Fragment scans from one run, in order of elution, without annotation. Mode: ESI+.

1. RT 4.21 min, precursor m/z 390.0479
<peaks>
373.323; 100
373.229; 10
372.324; 10
355.317; 23
355.285; 6
349.050; 4
346.017; 5
341.300; 3
313.276; 6
311.299; 9
281.282; 7
261.192; 11
243.188; 8
242.180; 6
149.070; 5
149.021; 7
148.071; 7
147.068; 9
133.061; 6
131.058; 9
130.056; 12
129.053; 25
113.054; 4
112.047; 7
111.044; 10
101.058; 7
88.112; 3
57.071; 3
</peaks>

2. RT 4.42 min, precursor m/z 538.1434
<peaks>
538.151; 49
521.123; 38
520.383; 5
520.346; 3
503.367; 20
503.113; 9
461.352; 4
443.359; 3
425.336; 4
401.346; 8
397.377; 7
397.361; 14
299.063; 20
297.080; 15
281.050; 68
223.063; 100
207.031; 38
</peaks>

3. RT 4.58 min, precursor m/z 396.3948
<peaks>
396.394; 100
379.351; 4
59.062; 95
</peaks>

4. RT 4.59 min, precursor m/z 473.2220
<peaks>
473.224; 48
417.161; 100
361.099; 14
305.034; 6
229.002; 6
210.991; 4
165.031; 5
147.116; 4
147.020; 13
</peaks>

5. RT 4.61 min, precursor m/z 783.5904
<peaks>
766.574; 80
766.424; 7
766.405; 5
765.554; 25
748.567; 8
748.534; 5
747.472; 5
727.237; 5
724.524; 6
721.552; 6
721.440; 5
721.385; 6
656.337; 3
624.499; 6
616.177; 10
590.489; 4
572.500; 5
572.466; 9
498.305; 42
480.281; 100
464.287; 79
462.267; 33
450.276; 4
413.267; 17
393.297; 39
185.077; 9
184.073; 56
126.021; 5
</peaks>

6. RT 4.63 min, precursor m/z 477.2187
<peaks>
477.218; 9
417.160; 100
361.097; 49
335.177; 66
305.034; 20
279.114; 35
271.206; 23
243.175; 5
223.051; 19
215.142; 13
213.162; 4
193.040; 3
159.079; 3
</peaks>

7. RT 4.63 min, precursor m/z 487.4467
<peaks>
487.448; 100
470.398; 3
469.366; 21
445.368; 46
427.355; 16
427.257; 4
427.228; 1
417.378; 3
399.365; 1
367.282; 2
209.077; 4
177.087; 3
165.091; 11
151.074; 3
97.078; 7
81.072; 2
59.062; 40
</peaks>

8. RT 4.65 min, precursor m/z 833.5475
<peaks>
833.544; 100
798.505; 4
704.387; 9
648.331; 7
592.266; 11
417.158; 82
219.172; 6
</peaks>

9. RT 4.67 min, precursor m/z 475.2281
<peaks>
475.231; 78
419.166; 100
418.163; 33
417.156; 4
363.101; 7
362.099; 5
148.024; 3
147.019; 7
</peaks>

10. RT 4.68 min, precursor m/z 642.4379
<peaks>
642.439; 62
625.413; 100
625.323; 25
569.264; 4
513.200; 5
512.196; 3
505.354; 16
491.342; 4
487.351; 5
385.297; 8
239.233; 3
119.085; 17
</peaks>

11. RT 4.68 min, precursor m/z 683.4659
<peaks>
683.462; 51
623.318; 100
622.312; 19
567.256; 13
566.252; 6
511.194; 11
510.187; 9
</peaks>

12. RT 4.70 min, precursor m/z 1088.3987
<peaks>
1088.399; 56
644.299; 8
643.294; 7
616.178; 100
468.248; 6
467.242; 6
</peaks>

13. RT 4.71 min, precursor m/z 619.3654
<peaks>
601.518; 22
601.477; 100
601.451; 75
560.197; 68
560.163; 63
559.369; 35
431.134; 6
352.251; 11
335.240; 27
334.237; 33
</peaks>

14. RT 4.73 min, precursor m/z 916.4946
<peaks>
916.489; 19
638.340; 68
621.315; 100
565.250; 8
509.185; 5
</peaks>

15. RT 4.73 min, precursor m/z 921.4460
<peaks>
921.449; 68
643.295; 100
301.141; 18
</peaks>

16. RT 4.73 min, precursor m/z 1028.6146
<peaks>
1028.624; 20
638.340; 50
621.313; 100
565.247; 7
509.185; 3
</peaks>

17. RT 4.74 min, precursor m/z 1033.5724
<peaks>
1033.575; 100
643.295; 68
413.266; 38
</peaks>

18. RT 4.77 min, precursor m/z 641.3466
<peaks>
641.349; 20
624.321; 100
623.319; 9
568.259; 18
567.257; 7
512.197; 17
511.193; 12
510.190; 3
456.133; 3
455.130; 4
</peaks>

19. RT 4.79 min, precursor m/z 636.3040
<peaks>
621.314; 61
619.482; 96
619.330; 15
619.294; 100
618.463; 13
618.164; 4
601.483; 22
601.460; 29
600.481; 5
589.266; 15
580.439; 6
577.482; 4
565.248; 8
565.223; 5
533.241; 3
509.183; 6
453.110; 3
337.158; 19
335.245; 4
334.244; 6
284.268; 7
271.231; 3
184.077; 6
</peaks>

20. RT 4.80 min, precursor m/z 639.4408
<peaks>
624.327; 5
623.951; 4
622.315; 100
621.313; 7
566.252; 32
565.250; 10
510.190; 22
509.186; 15
454.128; 9
453.124; 7
336.182; 9
335.178; 8
280.119; 5
279.115; 6
272.209; 6
271.206; 5
224.055; 3
223.052; 5
</peaks>

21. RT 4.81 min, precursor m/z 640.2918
<peaks>
623.318; 100
622.316; 10
567.256; 27
566.254; 9
511.193; 23
510.190; 15
509.188; 3
455.130; 6
454.128; 5
337.184; 4
336.181; 4
280.118; 3
</peaks>

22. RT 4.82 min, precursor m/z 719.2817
<peaks>
719.280; 100
659.261; 1
617.181; 6
616.182; 1
441.298; 2
414.303; 1
367.099; 1
301.142; 1
184.071; 2
99.091; 2
</peaks>

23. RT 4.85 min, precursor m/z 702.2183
<peaks>
702.218; 100
685.223; 3
685.184; 1
667.181; 13
644.295; 4
643.296; 31
616.190; 2
519.150; 3
503.117; 1
463.131; 3
445.119; 32
429.089; 30
371.102; 40
369.230; 1
355.072; 39
341.019; 16
315.092; 2
297.083; 8
281.051; 9
266.999; 5
223.064; 8
207.033; 2
184.073; 7
</peaks>

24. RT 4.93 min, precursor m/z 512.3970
<peaks>
512.398; 100
495.369; 27
477.357; 5
453.398; 3
449.363; 24
435.349; 82
431.360; 3
421.369; 12
419.353; 4
417.338; 18
409.332; 4
407.353; 56
399.332; 3
391.359; 26
389.343; 11
381.334; 4
379.355; 9
375.327; 26
373.347; 8
363.330; 2
357.317; 3
335.329; 7
141.053; 4
125.060; 9
</peaks>

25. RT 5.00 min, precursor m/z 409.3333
<peaks>
409.334; 41
392.289; 100
391.319; 4
280.162; 9
279.192; 3
279.163; 4
262.152; 5
179.107; 3
177.091; 3
168.035; 6
167.033; 11
165.089; 5
151.074; 6
150.026; 39
149.022; 76
113.133; 5
71.087; 3
57.072; 4
</peaks>

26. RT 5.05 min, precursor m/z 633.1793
<peaks>
633.183; 62
616.182; 100
615.179; 8
615.143; 7
571.177; 32
560.165; 7
555.160; 5
498.147; 18
355.385; 4
354.374; 11
</peaks>

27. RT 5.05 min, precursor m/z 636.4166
<peaks>
636.420; 100
619.503; 5
619.451; 8
619.351; 4
619.300; 47
619.196; 1
563.239; 7
563.223; 6
341.097; 3
333.170; 2
281.096; 3
269.183; 2
257.194; 2
88.112; 12
</peaks>

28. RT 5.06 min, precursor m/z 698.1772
<peaks>
698.182; 62
656.171; 11
638.159; 100
594.168; 22
521.141; 13
</peaks>

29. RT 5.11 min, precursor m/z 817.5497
<peaks>
817.557; 100
800.525; 12
744.458; 14
688.398; 45
632.334; 17
582.349; 2
576.272; 7
526.294; 6
470.230; 5
364.187; 2
219.175; 12
184.071; 2
179.105; 3
163.111; 3
</peaks>

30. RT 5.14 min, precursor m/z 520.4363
<peaks>
520.433; 100
503.398; 5
503.343; 7
503.311; 14
503.227; 2
502.322; 2
485.402; 5
460.386; 2
433.187; 4
414.266; 2
391.207; 5
386.298; 2
377.086; 8
363.175; 3
355.064; 3
321.027; 3
302.144; 2
184.077; 6
129.098; 3
88.113; 52
</peaks>

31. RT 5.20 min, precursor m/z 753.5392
<peaks>
751.143; 3
694.527; 4
651.204; 11
651.182; 25
651.147; 4
581.107; 39
413.263; 5
266.979; 100
185.072; 11
184.072; 67
164.951; 6
</peaks>

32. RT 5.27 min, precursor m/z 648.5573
<peaks>
648.559; 40
631.535; 12
613.541; 3
391.284; 100
373.274; 79
355.264; 59
337.253; 9
</peaks>

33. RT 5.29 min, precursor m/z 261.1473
<peaks>
244.166; 16
226.181; 8
226.156; 10
226.136; 5
201.064; 19
159.998; 19
159.035; 13
158.995; 43
140.998; 24
140.002; 18
99.975; 3
98.973; 100
</peaks>

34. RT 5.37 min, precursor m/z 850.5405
<peaks>
850.543; 100
847.830; 1
832.590; 5
791.462; 12
667.470; 12
645.486; 1
184.072; 1
</peaks>

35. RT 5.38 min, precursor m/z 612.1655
<peaks>
612.163; 100
595.346; 22
595.308; 2
595.144; 25
539.293; 3
457.002; 3
419.223; 4
373.083; 4
363.173; 3
355.070; 70
299.057; 8
297.082; 42
281.050; 70
280.151; 3
266.999; 5
223.060; 21
207.036; 7
207.025; 3
</peaks>

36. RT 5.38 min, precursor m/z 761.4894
<peaks>
761.491; 100
744.458; 24
723.558; 7
703.570; 17
702.567; 3
702.502; 4
688.399; 29
632.330; 30
631.319; 2
620.526; 3
620.484; 10
616.179; 3
614.198; 4
614.171; 3
576.283; 4
576.251; 3
568.484; 4
550.493; 58
549.513; 5
549.486; 11
339.288; 2
314.280; 8
313.274; 6
312.261; 8
311.254; 5
219.174; 55
185.077; 3
184.073; 11
</peaks>

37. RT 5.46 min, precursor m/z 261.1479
<peaks>
261.146; 11
226.178; 16
220.050; 15
220.021; 10
160.002; 44
159.033; 13
142.091; 17
141.005; 12
140.004; 18
99.972; 3
98.975; 100
59.064; 11
</peaks>

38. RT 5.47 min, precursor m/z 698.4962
<peaks>
698.503; 92
656.165; 9
653.449; 26
638.157; 100
594.170; 16
521.142; 9
519.373; 3
498.156; 3
119.084; 6
</peaks>

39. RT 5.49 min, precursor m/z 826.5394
<peaks>
826.541; 100
808.587; 4
767.465; 13
643.471; 12
621.491; 1
184.072; 1
</peaks>

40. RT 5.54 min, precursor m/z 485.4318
<peaks>
485.431; 100
467.448; 11
467.384; 8
467.347; 20
467.328; 6
424.332; 4
324.327; 4
301.130; 3
219.067; 3
59.061; 36
</peaks>

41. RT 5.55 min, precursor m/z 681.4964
<peaks>
681.493; 100
664.464; 26
623.498; 7
621.304; 56
608.395; 4
565.257; 8
509.200; 6
279.104; 5
219.201; 4
219.173; 100
</peaks>

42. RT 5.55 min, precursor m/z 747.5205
<peaks>
747.519; 75
689.559; 100
575.508; 8
469.364; 52
301.141; 87
184.072; 19
</peaks>

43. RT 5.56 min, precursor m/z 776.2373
<peaks>
776.234; 100
741.202; 11
731.544; 4
730.541; 27
717.449; 67
593.455; 62
571.477; 7
519.140; 4
503.107; 10
445.120; 16
429.089; 14
371.103; 27
355.071; 22
341.020; 9
297.080; 4
281.050; 9
267.000; 3
223.064; 4
184.072; 12
146.979; 3
</peaks>

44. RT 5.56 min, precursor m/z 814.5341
<peaks>
807.566; 6
806.570; 19
805.563; 21
804.560; 11
802.543; 28
767.470; 7
756.547; 100
755.576; 3
755.547; 10
755.476; 7
631.481; 6
625.515; 3
619.477; 4
184.072; 16
</peaks>

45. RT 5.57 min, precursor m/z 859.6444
<peaks>
777.531; 12
469.363; 17
413.266; 100
</peaks>

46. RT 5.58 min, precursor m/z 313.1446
<peaks>
313.140; 32
269.037; 8
205.087; 32
149.022; 100
91.056; 75
65.039; 3
</peaks>

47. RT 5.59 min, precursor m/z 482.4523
<peaks>
465.480; 6
465.419; 3
464.451; 100
446.442; 11
282.291; 4
282.277; 5
264.269; 67
252.266; 11
</peaks>

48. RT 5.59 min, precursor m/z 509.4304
<peaks>
509.429; 100
451.389; 19
391.289; 2
301.146; 2
279.208; 4
265.183; 1
165.091; 4
155.108; 2
123.077; 1
119.025; 3
59.064; 20
</peaks>

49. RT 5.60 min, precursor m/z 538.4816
<peaks>
521.525; 24
521.513; 20
521.455; 44
521.356; 15
505.112; 24
503.461; 10
503.399; 62
480.256; 5
451.383; 100
435.175; 13
409.334; 37
391.346; 4
283.049; 18
281.052; 11
251.166; 7
162.943; 5
88.112; 69
85.099; 4
</peaks>

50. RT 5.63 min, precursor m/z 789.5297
<peaks>
752.523; 6
731.545; 100
730.540; 8
184.072; 11
</peaks>

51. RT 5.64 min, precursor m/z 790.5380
<peaks>
790.541; 100
752.530; 2
732.550; 61
731.542; 9
731.465; 4
607.473; 5
601.518; 13
184.073; 7
</peaks>

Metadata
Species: Mus musculus
Strain: C57BL/6
Treatment: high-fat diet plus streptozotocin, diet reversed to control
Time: 24 weeks of age
Material: plasma
Dataset: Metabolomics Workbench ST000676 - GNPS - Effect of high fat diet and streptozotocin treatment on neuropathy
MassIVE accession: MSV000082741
